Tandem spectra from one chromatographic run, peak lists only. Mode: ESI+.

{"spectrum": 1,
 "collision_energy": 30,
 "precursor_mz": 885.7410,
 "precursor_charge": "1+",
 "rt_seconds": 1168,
 "MZ": [676.2705,277.2173,184.0737,153.1594,130.1016,95.0855],
 "height": [0.29,0.33,1.00,0.23,0.28,0.27]}

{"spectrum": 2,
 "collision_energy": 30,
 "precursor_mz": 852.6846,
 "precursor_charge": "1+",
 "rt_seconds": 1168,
 "MZ": [557.5759,549.4883,533.4504,356.2099,338.2741,275.2131,206.8944,139.1132,121.1008,110.0321,109.1007,95.0853,93.0695,91.0544],
 "height": [0.49,0.76,0.49,0.63,0.50,0.58,0.52,0.50,0.78,0.48,0.73,1.00,0.62,0.69]}

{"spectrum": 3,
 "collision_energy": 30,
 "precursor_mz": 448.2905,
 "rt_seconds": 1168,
 "MZ": [160.7083,102.1275,88.1119,74.0963],
 "height": [0.07,0.18,1.00,0.10]}

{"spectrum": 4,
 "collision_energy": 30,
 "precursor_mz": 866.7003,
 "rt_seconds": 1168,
 "MZ": [866.7031,561.4822,531.6988,298.0653,224.8785,95.0853],
 "height": [0.73,0.83,0.82,0.69,0.66,1.00]}

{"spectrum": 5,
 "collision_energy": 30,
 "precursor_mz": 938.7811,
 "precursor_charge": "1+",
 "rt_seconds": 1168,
 "MZ": [938.7714,619.5297,561.4825,284.1704,281.3069,184.0738,149.1329],
 "height": [0.21,0.30,0.19,0.16,0.16,1.00,0.17]}

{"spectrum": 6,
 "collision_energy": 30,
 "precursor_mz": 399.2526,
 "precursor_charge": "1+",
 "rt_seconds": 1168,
 "MZ": [291.3389,197.0816,153.1287,135.9840,102.1274,88.9003,88.1120,68.0938],
 "height": [0.37,1.00,0.39,0.34,0.37,0.30,0.62,0.34]}

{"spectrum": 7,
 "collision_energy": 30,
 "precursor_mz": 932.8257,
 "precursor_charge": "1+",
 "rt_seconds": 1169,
 "MZ": [540.4554,499.3287,464.3638,332.6986,277.2165,160.8161,145.8188,121.1009,102.1275],
 "height": [0.69,0.74,0.86,0.62,0.85,0.67,0.65,0.70,1.00]}

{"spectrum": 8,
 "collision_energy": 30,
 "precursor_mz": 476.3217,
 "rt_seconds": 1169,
 "MZ": [254.0632,146.6713,102.1275,88.1120,69.3532,65.4370,54.3446,51.6216,51.2743],
 "height": [0.21,0.20,0.50,1.00,0.16,0.23,0.18,0.18,0.20]}

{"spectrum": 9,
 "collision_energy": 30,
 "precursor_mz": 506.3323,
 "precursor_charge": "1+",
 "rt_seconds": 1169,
 "MZ": [301.3412,278.1277,102.1280,88.1119],
 "height": [0.10,0.09,0.19,1.00]}

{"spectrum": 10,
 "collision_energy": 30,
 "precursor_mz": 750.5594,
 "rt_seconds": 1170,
 "MZ": [88.1119],
 "height": [1.00]}

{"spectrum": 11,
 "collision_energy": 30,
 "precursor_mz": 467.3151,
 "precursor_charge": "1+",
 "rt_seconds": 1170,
 "MZ": [340.6979,252.7518,197.0808,125.9932,102.1277,89.0596,88.1121],
 "height": [0.54,0.54,1.00,0.57,0.59,0.55,0.78]}

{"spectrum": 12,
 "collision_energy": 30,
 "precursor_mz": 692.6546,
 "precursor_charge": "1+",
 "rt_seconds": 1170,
 "MZ": [580.4702,277.0347,102.1274,88.1120],
 "height": [0.62,0.55,0.59,1.00]}

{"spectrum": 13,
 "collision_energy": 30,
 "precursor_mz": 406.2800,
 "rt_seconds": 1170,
 "MZ": [119.9793,114.0879,102.1279,88.1121],
 "height": [0.15,0.16,0.25,1.00]}

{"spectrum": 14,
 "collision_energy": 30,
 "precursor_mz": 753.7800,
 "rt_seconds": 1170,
 "MZ": [280.7953,184.0741,102.1279,88.1120],
 "height": [0.23,0.36,0.51,1.00]}

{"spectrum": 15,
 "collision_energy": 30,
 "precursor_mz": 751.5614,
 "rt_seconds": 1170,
 "MZ": [89.1154,88.1119],
 "height": [0.05,1.00]}

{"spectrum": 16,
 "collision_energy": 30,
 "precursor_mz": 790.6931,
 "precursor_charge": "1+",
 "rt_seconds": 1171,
 "MZ": [612.7627,240.0047,234.2723,192.0662,184.0746,133.0855,95.0858,89.0597],
 "height": [0.35,0.39,0.40,0.42,1.00,0.49,0.43,0.50]}

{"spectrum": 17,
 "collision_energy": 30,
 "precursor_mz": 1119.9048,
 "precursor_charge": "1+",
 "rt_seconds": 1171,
 "MZ": [1051.9482,625.5187,433.4073,341.3069,221.7784],
 "height": [0.71,1.00,0.68,0.97,0.57]}

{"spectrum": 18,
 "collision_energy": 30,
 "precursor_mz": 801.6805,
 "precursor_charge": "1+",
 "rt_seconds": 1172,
 "MZ": [600.5076,599.5056,572.4814,558.4614,508.4492,504.4126,503.4103,184.0737,149.1332,135.1177,123.1170,121.1012,119.0851,109.1012,107.0855,97.1010,95.0856,93.0699],
 "height": [0.77,0.34,0.52,0.62,0.46,0.50,0.30,1.00,0.50,0.61,0.44,0.52,0.36,0.59,0.36,0.42,0.86,0.46]}

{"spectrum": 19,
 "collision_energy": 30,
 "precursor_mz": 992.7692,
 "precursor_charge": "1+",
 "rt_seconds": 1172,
 "MZ": [862.2598,430.2675,310.3653,176.0725],
 "height": [0.57,1.00,0.52,0.54]}

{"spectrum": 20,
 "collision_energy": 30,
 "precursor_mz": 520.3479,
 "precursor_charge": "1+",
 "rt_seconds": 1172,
 "MZ": [169.7895,102.1274,88.1120,58.9449],
 "height": [0.27,0.50,1.00,0.29]}

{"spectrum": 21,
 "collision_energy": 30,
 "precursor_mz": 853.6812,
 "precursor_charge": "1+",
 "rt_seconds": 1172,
 "MZ": [853.6927,542.3809,156.1996,130.8207,111.5789],
 "height": [1.00,0.76,0.76,0.74,0.68]}

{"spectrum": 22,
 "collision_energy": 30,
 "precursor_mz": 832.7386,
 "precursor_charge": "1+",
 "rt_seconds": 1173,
 "MZ": [691.6585,465.7160,322.0108,229.7887,184.0728,102.1281,88.1119],
 "height": [0.20,0.12,0.12,0.13,0.32,0.30,1.00]}

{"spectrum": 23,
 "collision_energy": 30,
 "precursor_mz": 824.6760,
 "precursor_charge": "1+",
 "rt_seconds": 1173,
 "MZ": [808.9551,727.7541,533.4580,508.9342,272.2261,235.1645,184.0748,109.1011,102.1280,95.0854],
 "height": [0.55,0.40,1.00,0.44,0.47,0.49,0.62,0.66,0.46,0.49]}

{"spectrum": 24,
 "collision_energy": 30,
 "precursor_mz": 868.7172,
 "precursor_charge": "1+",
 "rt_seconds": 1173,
 "MZ": [851.7407,729.6768,601.5058,599.5062,587.5041,545.4929,527.4783,339.2881,277.2150,254.0247,163.1480,151.1481,149.1325,135.1174,121.1010,109.1014,97.1015,95.0855],
 "height": [0.34,0.57,0.92,0.53,0.84,0.35,0.61,0.40,0.64,0.34,0.47,0.44,0.37,0.49,0.75,0.95,0.38,1.00]}

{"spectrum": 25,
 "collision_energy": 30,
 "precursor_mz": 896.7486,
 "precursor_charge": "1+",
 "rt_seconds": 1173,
 "MZ": [896.7416,755.6919,500.0817,482.3392,336.2163,102.1279,95.0854],
 "height": [1.00,0.40,0.14,0.13,0.16,0.28,0.23]}

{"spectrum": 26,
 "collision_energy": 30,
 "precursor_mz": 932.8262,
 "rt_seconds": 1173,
 "MZ": [647.5008,613.5193,603.5378,601.5124,587.5064,293.2110,277.2157,261.2215,149.1327,139.1119,135.1173,121.1011,119.0856,112.0964,109.1011,107.0851],
 "height": [0.30,0.44,1.00,0.42,0.49,0.33,0.54,0.45,0.43,0.31,0.71,0.28,0.26,0.27,0.45,0.42]}

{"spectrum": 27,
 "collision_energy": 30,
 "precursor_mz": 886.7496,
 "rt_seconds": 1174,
 "MZ": [886.7479,667.3228,601.4923,346.0454,209.9231,198.0723,184.0730,163.1486,133.1117,101.8721,95.0854],
 "height": [0.26,0.17,0.23,0.21,0.19,0.17,1.00,0.19,0.16,0.18,0.29]}

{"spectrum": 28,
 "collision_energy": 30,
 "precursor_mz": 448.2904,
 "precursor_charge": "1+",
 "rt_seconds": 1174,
 "MZ": [102.1278,88.1119,87.0706,74.0965],
 "height": [0.10,1.00,0.08,0.13]}

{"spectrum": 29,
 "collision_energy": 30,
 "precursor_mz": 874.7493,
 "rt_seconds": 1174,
 "MZ": [617.5517,589.4930,577.4869,563.5114,408.3456,328.2564,277.2146,184.0739,179.1445,131.0745,121.1006,109.1009,95.0854],
 "height": [0.58,0.59,0.57,0.56,0.45,0.39,0.58,1.00,0.53,0.43,0.59,0.52,0.75]}

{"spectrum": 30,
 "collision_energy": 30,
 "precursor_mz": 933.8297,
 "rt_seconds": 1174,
 "MZ": [603.5358,601.5146,180.1493,149.1324,146.1461,133.1010,126.9011,121.1005,109.1009,107.0862,102.1279],
 "height": [0.92,0.71,0.49,0.71,0.61,0.54,0.57,1.00,0.85,0.65,0.73]}

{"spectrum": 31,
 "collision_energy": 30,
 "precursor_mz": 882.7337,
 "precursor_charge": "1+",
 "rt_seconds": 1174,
 "MZ": [706.6757,621.0755,615.4962,601.4875,589.5205,385.4550,277.2177,179.1428,175.1486,161.1330,135.1174,135.0543,133.1013,121.1015,109.1013,107.8764,107.0856,97.1012],
 "height": [0.40,0.36,0.56,0.50,0.78,0.37,0.99,1.00,0.39,0.56,0.64,0.39,0.34,0.48,0.34,0.34,0.63,0.52]}

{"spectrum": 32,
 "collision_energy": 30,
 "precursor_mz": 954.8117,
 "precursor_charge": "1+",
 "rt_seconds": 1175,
 "MZ": [285.2256,131.0852,105.2024],
 "height": [0.86,1.00,0.89]}

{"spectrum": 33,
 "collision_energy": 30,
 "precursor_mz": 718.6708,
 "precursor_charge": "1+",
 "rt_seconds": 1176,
 "MZ": [282.2798,265.8999,116.3390,95.1971,88.1118,80.7119],
 "height": [1.00,0.40,0.39,0.36,0.56,0.44]}

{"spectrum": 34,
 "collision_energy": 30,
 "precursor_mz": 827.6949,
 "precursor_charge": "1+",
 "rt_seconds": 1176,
 "MZ": [827.6857,600.0837,534.4623,533.4585,413.2422,376.8534,184.0729,161.1327,135.1160,133.1014,121.1008,119.0856,117.0691,109.1011,105.0692,97.1010,95.0851,93.0698],
 "height": [0.64,0.40,0.42,0.50,0.34,0.32,0.33,0.66,0.34,0.40,0.83,0.42,0.37,0.59,0.36,0.40,1.00,0.56]}

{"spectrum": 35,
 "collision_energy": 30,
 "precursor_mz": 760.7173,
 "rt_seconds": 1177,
 "MZ": [88.1119],
 "height": [1.00]}

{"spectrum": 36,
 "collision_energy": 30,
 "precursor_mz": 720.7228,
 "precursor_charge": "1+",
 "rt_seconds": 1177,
 "MZ": [88.1119],
 "height": [1.00]}

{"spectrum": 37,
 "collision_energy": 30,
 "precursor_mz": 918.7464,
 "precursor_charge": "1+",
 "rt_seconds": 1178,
 "MZ": [918.7341,617.4531,615.5395,604.5346,603.5333,601.5176,339.2932,119.0853,109.1010,97.1011],
 "height": [0.47,0.62,0.48,0.35,0.39,1.00,0.35,0.34,0.50,0.36]}

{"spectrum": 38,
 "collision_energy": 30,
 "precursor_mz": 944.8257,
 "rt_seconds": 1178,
 "MZ": [643.4641,230.1071,164.8341,133.1020,121.8535,121.1017,109.1009],
 "height": [0.92,0.65,0.66,0.80,0.57,0.71,1.00]}

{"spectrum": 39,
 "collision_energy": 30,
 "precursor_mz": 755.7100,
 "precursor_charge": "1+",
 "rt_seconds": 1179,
 "MZ": [451.3777,377.0367,261.1608,97.1013,95.0853,88.1119,81.0699],
 "height": [0.83,0.48,0.57,0.59,0.57,1.00,0.52]}

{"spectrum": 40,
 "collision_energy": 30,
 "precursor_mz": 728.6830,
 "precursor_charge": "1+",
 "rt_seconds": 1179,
 "MZ": [709.8427,319.6514,313.6225,175.4311,135.6803],
 "height": [1.00,1.00,0.77,0.81,0.80]}

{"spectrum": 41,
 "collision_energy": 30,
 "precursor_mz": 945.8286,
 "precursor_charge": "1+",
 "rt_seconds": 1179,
 "MZ": [665.4537,657.8260,644.4739,643.4709,621.4815,337.2746,325.2151,109.1008,105.0774,102.1267],
 "height": [0.43,0.12,0.14,1.00,0.31,0.25,0.15,0.12,0.24,0.15]}

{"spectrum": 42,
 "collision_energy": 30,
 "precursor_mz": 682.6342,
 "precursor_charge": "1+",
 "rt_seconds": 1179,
 "MZ": [664.6730,441.8799,438.3635,371.2675,319.2689,88.1122],
 "height": [0.74,0.59,0.70,0.68,0.72,1.00]}

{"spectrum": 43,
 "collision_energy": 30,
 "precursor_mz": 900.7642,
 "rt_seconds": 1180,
 "MZ": [615.4981,601.4871,589.5203,587.4933,563.5020,277.2163,231.2113,184.0731,161.1325,151.1119,135.1163,121.1003,109.1011,107.0851,95.0855],
 "height": [0.11,0.05,0.06,0.03,0.05,0.16,0.03,1.00,0.04,0.05,0.03,0.04,0.04,0.03,0.05]}

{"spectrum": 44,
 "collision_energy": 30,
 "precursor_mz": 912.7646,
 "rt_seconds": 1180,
 "MZ": [912.7703,577.5206,575.4980,541.6664,184.0729,121.1009],
 "height": [0.64,0.98,1.00,0.41,0.51,0.52]}

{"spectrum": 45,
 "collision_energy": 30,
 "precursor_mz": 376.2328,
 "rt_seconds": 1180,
 "MZ": [323.0298,117.4595,88.1118,77.6127,66.6452,52.7023],
 "height": [0.18,0.15,1.00,0.15,0.16,0.17]}

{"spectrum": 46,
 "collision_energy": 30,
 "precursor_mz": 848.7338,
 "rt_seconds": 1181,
 "MZ": [603.5314,589.5079,561.4915,281.2737,95.0853],
 "height": [0.81,0.71,0.81,0.59,1.00]}

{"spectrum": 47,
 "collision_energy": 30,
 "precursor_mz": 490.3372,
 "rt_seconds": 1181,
 "MZ": [383.8101,179.2129,102.1279,88.1118],
 "height": [0.11,0.12,0.26,1.00]}

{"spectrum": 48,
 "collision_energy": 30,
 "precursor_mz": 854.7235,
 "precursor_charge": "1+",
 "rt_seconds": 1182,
 "MZ": [561.4939,559.4662,95.0854],
 "height": [0.89,0.75,1.00]}

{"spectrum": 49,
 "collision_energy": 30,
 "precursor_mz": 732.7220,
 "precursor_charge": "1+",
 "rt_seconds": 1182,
 "MZ": [198.0407,177.1121,133.0861,102.1275,89.0595,88.1119],
 "height": [0.31,0.41,1.00,0.50,0.80,0.42]}

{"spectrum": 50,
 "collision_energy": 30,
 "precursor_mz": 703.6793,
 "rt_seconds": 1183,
 "MZ": [651.8091,477.0005,232.7334,231.8719,133.0862,128.0498,89.0598,88.1120],
 "height": [0.38,0.35,0.34,0.38,0.81,0.32,1.00,0.63]}

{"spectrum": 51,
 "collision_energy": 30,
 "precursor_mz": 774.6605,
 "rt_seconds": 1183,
 "MZ": [509.4558,489.3928,477.4057,184.0737,169.8829,123.1180,121.1009,95.0853],
 "height": [0.38,0.39,0.34,1.00,0.27,0.40,0.32,0.45]}

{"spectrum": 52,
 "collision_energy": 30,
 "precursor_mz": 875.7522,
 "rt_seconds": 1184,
 "MZ": [588.5010,577.4860,575.5016,563.5101,557.4580,457.0724,388.4302,325.2737,184.0733,135.1172,121.1016,119.0854,109.1010,95.0856,93.0697],
 "height": [0.37,0.39,0.64,0.47,0.38,0.37,0.36,0.46,0.52,0.57,0.51,0.50,0.68,1.00,0.53]}

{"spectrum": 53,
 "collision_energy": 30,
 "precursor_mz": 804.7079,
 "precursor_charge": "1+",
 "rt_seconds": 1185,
 "MZ": [635.8067,495.4718,184.0741,133.0873,89.0592,88.9585,86.1021],
 "height": [0.35,0.44,1.00,0.41,0.35,0.32,0.35]}

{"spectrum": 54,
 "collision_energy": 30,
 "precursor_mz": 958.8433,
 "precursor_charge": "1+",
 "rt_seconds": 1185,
 "MZ": [565.5236,551.5052,310.3115,293.2121,102.1278],
 "height": [0.22,1.00,0.25,0.34,0.27]}

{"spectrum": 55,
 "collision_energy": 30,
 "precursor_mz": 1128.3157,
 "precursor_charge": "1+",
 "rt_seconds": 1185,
 "MZ": [430.0898,429.0886,415.0369,360.0291,359.0283,356.0704,355.0695,341.0172,300.0621,299.0615,285.0092,281.0510,239.0947,225.0427,222.0847,221.0842,167.0552,149.0447],
 "height": [0.18,0.29,0.23,0.29,0.74,0.43,1.00,0.41,0.26,0.85,0.34,0.46,0.63,0.65,0.20,0.86,0.18,0.78]}

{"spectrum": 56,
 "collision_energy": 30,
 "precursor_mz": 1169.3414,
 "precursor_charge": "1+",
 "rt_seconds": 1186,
 "MZ": [325.0293,184.0735,122.7859],
 "height": [1.00,0.97,0.80]}

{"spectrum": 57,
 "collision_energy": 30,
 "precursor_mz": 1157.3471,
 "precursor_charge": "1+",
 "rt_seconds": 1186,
 "MZ": [642.5403,354.2655,248.7957,167.3274,137.3985],
 "height": [1.00,0.99,0.92,0.95,0.93]}

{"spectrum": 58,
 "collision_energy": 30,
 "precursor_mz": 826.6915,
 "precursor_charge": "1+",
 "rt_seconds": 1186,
 "MZ": [584.4784,535.4642,509.4490,508.4454,319.9473,221.0749,184.0736,172.1197,136.1198,135.1174,121.1013,119.0857,117.0699,109.1012,107.0857,105.0696,95.0854,93.0703],
 "height": [0.32,0.54,0.37,0.35,0.31,0.29,0.50,0.39,0.43,0.44,0.94,0.63,0.32,0.69,0.38,0.36,1.00,0.44]}

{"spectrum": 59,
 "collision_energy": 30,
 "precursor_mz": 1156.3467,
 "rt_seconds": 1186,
 "MZ": [701.8403,220.9207,217.2229,147.9632,121.1622],
 "height": [0.96,0.91,0.90,1.00,0.92]}

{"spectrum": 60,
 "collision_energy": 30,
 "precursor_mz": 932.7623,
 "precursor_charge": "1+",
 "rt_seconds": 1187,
 "MZ": [615.5291,464.0426,385.9812,307.8388,187.9431,179.8780,109.1012,105.0700,102.1275],
 "height": [1.00,0.43,0.48,0.49,0.40,0.46,0.60,0.47,0.95]}

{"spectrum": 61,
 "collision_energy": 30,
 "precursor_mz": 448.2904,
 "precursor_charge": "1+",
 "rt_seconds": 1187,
 "MZ": [359.9573,271.1136,102.1278,88.1119],
 "height": [0.06,0.06,0.15,1.00]}

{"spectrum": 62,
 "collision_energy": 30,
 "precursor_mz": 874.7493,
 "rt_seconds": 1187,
 "MZ": [874.7493,589.4949,563.5077,561.4787,341.0005,287.0476,277.0266,184.0730,123.1170,121.1010,109.1014,102.1275,95.0853],
 "height": [0.50,0.48,0.39,0.47,0.39,0.40,0.38,0.82,0.45,0.45,0.51,0.43,1.00]}

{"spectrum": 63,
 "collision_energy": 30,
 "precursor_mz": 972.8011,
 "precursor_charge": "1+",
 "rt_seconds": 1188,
 "MZ": [670.4894,669.4871,666.4620,665.4637,282.2788,265.2510,210.0137,177.8833,108.0801,102.1277],
 "height": [0.66,0.36,0.29,0.27,0.26,0.19,0.21,0.24,0.23,1.00]}

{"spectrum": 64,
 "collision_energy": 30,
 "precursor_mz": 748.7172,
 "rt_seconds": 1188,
 "MZ": [102.1277,88.1119],
 "height": [0.30,1.00]}

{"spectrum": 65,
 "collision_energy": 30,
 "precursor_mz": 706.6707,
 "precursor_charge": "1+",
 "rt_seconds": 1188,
 "MZ": [189.0021,111.5384,88.1118,83.9677],
 "height": [0.56,0.65,1.00,0.51]}

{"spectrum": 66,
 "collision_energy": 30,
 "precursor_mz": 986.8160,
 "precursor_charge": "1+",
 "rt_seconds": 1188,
 "MZ": [965.4170,579.5269,578.5209,577.5247,426.8236,311.3143,310.3116,248.8279,109.1009],
 "height": [0.12,0.72,1.00,0.24,0.13,0.24,0.37,0.15,0.15]}

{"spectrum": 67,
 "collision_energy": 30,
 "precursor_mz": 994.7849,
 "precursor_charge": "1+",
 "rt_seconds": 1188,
 "MZ": [783.7188,587.5392,418.8742,310.3116],
 "height": [0.35,0.74,0.38,1.00]}

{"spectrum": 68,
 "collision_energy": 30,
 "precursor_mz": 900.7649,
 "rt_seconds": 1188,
 "MZ": [897.5689,809.3892,603.5107,589.5178,563.5004,561.4900,409.6986,288.0065,286.7971,216.1002,184.0730,135.1174,109.1015,97.1017,95.0857],
 "height": [0.10,0.11,0.10,0.19,0.13,0.21,0.10,0.09,0.09,0.09,1.00,0.12,0.17,0.12,0.27]}

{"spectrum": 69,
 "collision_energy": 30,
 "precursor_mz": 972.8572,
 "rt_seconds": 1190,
 "MZ": [670.4944,463.2117,458.3947,454.7718,380.1229,173.8580,102.1273],
 "height": [0.27,0.21,0.17,0.19,0.19,0.16,1.00]}

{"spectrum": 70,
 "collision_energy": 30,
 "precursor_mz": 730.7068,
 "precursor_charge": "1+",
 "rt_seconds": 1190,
 "MZ": [724.9578,339.2889,115.0655,88.1121],
 "height": [0.47,1.00,0.53,0.83]}

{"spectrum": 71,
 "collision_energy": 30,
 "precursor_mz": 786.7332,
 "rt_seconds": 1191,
 "MZ": [184.0729,121.2712,102.1275,88.1119],
 "height": [0.55,0.07,0.96,1.00]}

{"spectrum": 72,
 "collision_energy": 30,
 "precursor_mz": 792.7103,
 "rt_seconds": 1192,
 "MZ": [535.4580,506.4220,321.0384,221.8224,184.0729],
 "height": [0.93,0.90,0.81,0.75,1.00]}

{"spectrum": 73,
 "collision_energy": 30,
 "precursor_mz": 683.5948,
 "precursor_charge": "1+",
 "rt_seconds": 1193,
 "MZ": [683.6022,418.1053,383.3181,348.8304,182.0801,92.8659,88.1117],
 "height": [1.00,0.18,0.19,0.19,0.18,0.18,0.19]}

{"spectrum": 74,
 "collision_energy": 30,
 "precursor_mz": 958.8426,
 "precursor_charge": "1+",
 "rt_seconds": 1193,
 "MZ": [311.6385,243.5689,230.3669,117.4596,102.1282,101.6119],
 "height": [0.89,0.84,0.84,0.79,0.85,1.00]}

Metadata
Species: Caenorhabditis elegans
Mass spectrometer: Thermo Orbitrap ID-X Tribrid
Method: positive mode lipidomics, C18
Medium: NGM plates with OP50, 51 mM NaCl
Material: whole worms (day 1 adults)
Time: day 1 adult
Genotype: wild type
This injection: sample source: C.Elegans tissue
Project: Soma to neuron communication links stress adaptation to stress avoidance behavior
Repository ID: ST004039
